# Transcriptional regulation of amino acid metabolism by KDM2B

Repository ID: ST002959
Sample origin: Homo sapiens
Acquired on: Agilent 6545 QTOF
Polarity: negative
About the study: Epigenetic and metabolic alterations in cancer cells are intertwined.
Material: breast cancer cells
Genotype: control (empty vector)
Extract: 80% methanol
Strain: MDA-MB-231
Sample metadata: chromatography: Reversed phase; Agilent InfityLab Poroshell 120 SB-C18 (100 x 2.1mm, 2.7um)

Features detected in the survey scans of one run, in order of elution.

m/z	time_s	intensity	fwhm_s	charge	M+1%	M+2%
377.0039	799	9.0e4	3	-	-	-
163.0387	799	5.7e4	15	-	-	-
285.2071	801	1.2e5	11	-	-	-
429.0174	801	9.2e4	4	-	-	-
348.0874	802	2.5e5	4	-	-	-
301.1654	802	1.7e5	4	1	17	-
497.0245	802	1.6e5	137	-	-	-
355.0000	802	1.6e5	5	1	15	-
449.0240	802	1.5e5	94	-	-	-
485.0054	802	9.9e4	6	-	-	-
331.0001	802	8.6e4	6	-	-	-
461.0059	802	8.1e4	5	-	-	-
394.0935	802	5.1e4	3	-	-	-
287.1865	802	4.0e4	9	-	-	-
187.1330	802	2.3e5	5	-	-	-
459.0273	802	8.3e4	4	-	-	-
239.0593	802	4.0e4	9	-	-	-
243.1603	804	1.9e5	6	1	20	-
375.0069	804	1.1e5	7	-	-	-
481.0307	804	1.1e5	7	1	19	-
329.1758	804	7.1e4	3	-	-	-
180.9879	804	4.7e4	20	-	-	-
96.9682	804	3.2e5	207	-	-	-
266.1150	804	2.4e5	5	1	13	-
397.0111	804	1.1e5	6	-	-	-
377.0040	804	9.0e4	8	-	-	-
311.0127	804	5.8e4	8	-	-	-
227.1283	804	4.8e4	5	-	-	-
573.0186	804	4.6e4	11	-	-	-
245.0017	805	6.3e4	4	-	-	-
349.0564	805	6.3e4	5	-	-	-
164.9264	805	6.0e4	45	-	-	-
293.0454	805	5.1e4	53	-	-	-
298.9936	805	6.1e4	23	-	-	-
338.9886	806	1.0e5	21	-	-	-
509.0243	806	9.5e4	80	1	19	-
325.0092	806	6.7e4	4	-	-	-
374.9897	807	1.2e5	5	-	-	-
228.9898	807	4.5e4	69	-	-	-
498.2908	807	4.1e4	4	-	-	-
392.9980	807	7.9e4	9	-	-	-
283.1915	807	6.8e4	8	-	-	-
311.0127	808	4.2e4	5	-	-	-
463.0030	809	9.1e4	4	-	-	-
541.0508	809	6.7e4	6	-	-	-
287.1504	809	3.9e4	4	-	-	-
481.0131	810	1.2e5	10	-	-	-
396.9919	810	1.1e5	13	-	-	-
581.0039	810	5.1e4	13	-	-	-
239.1284	811	3.7e5	4	1	19	-
355.0202	811	2.0e5	22	-	-	-
529.0313	811	1.4e5	106	-	-	-
439.0018	811	1.2e5	148	-	-	-
415.0022	811	1.1e5	72	-	-	-
213.1491	811	8.9e4	6	-	-	-
303.0562	811	7.9e4	237	-	-	-
407.0142	811	7.7e4	5	-	-	-
609.0386	811	7.2e4	72	-	-	-
349.0105	811	6.7e4	15	-	-	-
195.1382	811	4.8e4	4	-	-	-
520.0301	811	4.2e4	67	-	-	-
325.0092	811	7.9e4	4	-	-	-
180.8988	811	5.5e4	6	-	-	-
623.0564	812	5.2e4	29	-	-	-
162.9815	812	5.2e4	13	-	-	-
243.1793	812	4.3e4	2	-	-	-
427.0017	812	7.3e4	4	-	-	-
273.1710	812	6.8e4	4	-	-	-
603.0480	812	4.6e4	23	-	-	-
325.1484	813	1.4e5	11	1	19	-
334.9939	813	1.0e5	52	-	-	-
394.9950	814	8.8e4	17	-	-	-
575.0158	814	6.4e4	54	-	-	-
161.0445	814	5.2e4	11	-	-	-
641.0454	814	4.7e4	58	-	-	-
565.0128	814	1.1e5	34	-	-	-
425.0051	814	8.6e4	84	-	-	-
457.0309	814	8.2e4	13	-	-	-
525.0558	814	7.4e4	13	-	-	-
317.1969	814	4.9e4	5	-	-	-
615.0492	814	4.8e4	8	-	-	-
253.1445	814	4.0e4	5	-	-	-
503.0154	815	1.2e5	123	-	-	-
539.0348	815	7.6e4	101	-	-	-
486.1963	815	4.5e4	6	-	-	-
243.1602	815	1.3e5	4	-	-	-
160.9754	815	5.7e4	27	-	-	-
259.1917	816	4.2e4	6	-	-	-
485.1928	816	1.8e5	6	-	-	-
393.0161	816	8.3e4	4	-	-	-
163.0387	816	5.8e4	2	-	-	-
673.0524	816	4.4e4	17	-	-	-
463.0020	817	9.5e4	36	-	-	-
615.0097	817	4.7e4	7	-	-	-
299.0136	817	4.6e4	6	-	-	-
162.0423	817	3.8e4	93	-	-	-
467.0147	818	1.6e5	109	-	-	-
382.9955	818	8.4e4	4	-	-	-
326.9889	818	8.0e4	53	-	-	-
603.0085	818	3.8e4	6	-	-	-
117.0179	819	2.2e5	704	-	-	-
559.0219	819	7.0e4	6	-	-	-
302.9871	819	5.7e4	5	-	-	-
277.1811	819	5.1e4	7	-	-	-
215.1648	819	2.5e5	4	1	16	-
547.0207	819	1.4e5	106	-	-	-
355.1764	819	1.0e5	5	1	26	-
299.1865	819	5.4e4	10	-	-	-
287.2233	819	5.0e4	7	-	-	-
377.1584	819	4.7e4	4	-	-	-
253.0102	819	4.3e4	31	-	-	-
677.0261	819	4.1e4	8	-	-	-
345.1478	819	3.8e4	5	-	-	-
505.0107	820	2.4e5	96	-	-	-
519.0276	820	2.2e5	100	-	-	-
501.0372	820	2.0e5	111	-	-	-
323.0139	820	1.2e5	19	-	-	-
377.0039	820	8.7e4	33	-	-	-
595.0220	820	8.2e4	80	-	-	-
313.1483	820	6.9e4	11	1	22	-
481.0307	821	1.3e5	35	1	17	-
270.1715	821	1.1e5	4	-	-	-
495.0079	821	9.4e4	73	-	-	-
194.0296	821	6.1e4	75	-	-	-
221.1539	821	4.9e4	3	-	-	-
565.0125	822	1.2e5	9	-	-	-
287.0121	822	4.8e4	7	-	-	-
435.0073	823	1.5e5	115	1	15	-
543.0468	823	1.1e5	82	-	-	-
289.0732	823	6.2e4	8	-	-	-
431.0326	823	1.0e5	11	-	-	-
429.0174	823	1.0e5	30	-	-	-
383.0139	823	8.5e4	6	-	-	-
393.0160	823	7.8e4	5	-	-	-
360.9911	823	7.1e4	4	-	-	-
315.0077	823	4.6e4	7	-	-	-
286.9959	823	4.3e4	8	-	-	-
237.1493	824	1.3e5	4	1	13	-
163.0387	824	6.8e4	20	-	-	-
362.9882	824	6.7e4	13	-	-	-
244.1376	824	5.6e4	8	-	-	-
475.0210	825	1.1e5	117	-	-	-
431.0138	825	9.6e4	68	-	-	-
350.0518	825	9.3e4	199	-	-	-
332.9982	825	9.2e4	38	-	-	-
380.9980	825	8.3e4	14	-	-	-
243.1601	825	4.9e4	6	-	-	-
565.0507	825	1.2e5	20	-	-	-
361.0100	825	7.2e4	4	-	-	-
573.0198	825	5.1e4	10	-	-	-
607.0231	826	6.4e4	45	-	-	-
330.0486	826	5.1e4	167	-	-	-
295.0605	826	3.6e4	6	-	-	-
375.0530	827	3.4e5	5	1	12	-
329.0467	827	1.0e5	3	-	-	-
563.0334	827	8.1e4	11	-	-	-
354.9999	827	1.3e5	7	-	-	-
488.9988	827	8.8e4	108	-	-	-
541.0302	827	7.6e4	48	-	-	-
187.0425	827	5.6e4	28	-	-	-
655.0626	827	4.2e4	16	-	-	-
267.1601	828	6.0e4	6	-	-	-
244.9850	828	5.7e4	26	-	-	-
382.9953	829	9.5e4	10	-	-	-
427.0017	829	8.5e4	63	-	-	-
481.0132	829	9.8e4	9	-	-	-
565.0508	830	1.2e5	4	-	-	-
394.9950	830	9.5e4	43	-	-	-
427.0205	830	7.9e4	5	-	-	-
407.0139	830	7.8e4	8	-	-	-
329.2337	830	4.2e4	9	-	-	-
461.0047	831	9.3e4	79	1	14	-
458.9899	831	9.3e4	43	1	15	-
567.0276	831	8.2e4	52	-	-	-
283.1916	831	1.2e5	11	1	19	-
392.9979	831	1.0e5	23	-	-	-
563.0164	831	8.2e4	8	-	-	-
349.0559	831	7.1e4	23	-	-	-
363.0064	831	7.1e4	36	-	-	-
645.0185	831	4.9e4	57	-	-	-
635.0156	831	3.7e4	7	-	-	-
396.9916	832	9.3e4	14	-	-	-
593.0449	832	7.7e4	85	-	-	-
545.0418	832	7.7e4	10	-	-	-
603.0477	833	4.3e4	7	-	-	-
575.0154	833	6.9e4	5	-	-	-
245.0659	834	5.5e4	13	-	-	-
355.0200	834	1.1e5	13	-	-	-
360.9909	834	1.1e5	14	-	-	-
447.0077	834	1.0e5	52	1	17	-
559.0221	834	9.2e4	75	-	-	-
553.0126	834	8.2e4	123	-	-	-
527.0145	835	1.0e5	94	-	-	-
518.1789	835	1.0e5	5	1	31	-
579.0288	836	1.4e5	87	-	-	-
375.0067	836	8.4e4	9	-	-	-
350.9885	836	6.9e4	8	-	-	-
301.2023	836	4.8e4	17	-	-	-
603.0083	836	4.5e4	11	-	-	-
286.9957	836	4.3e4	9	-	-	-
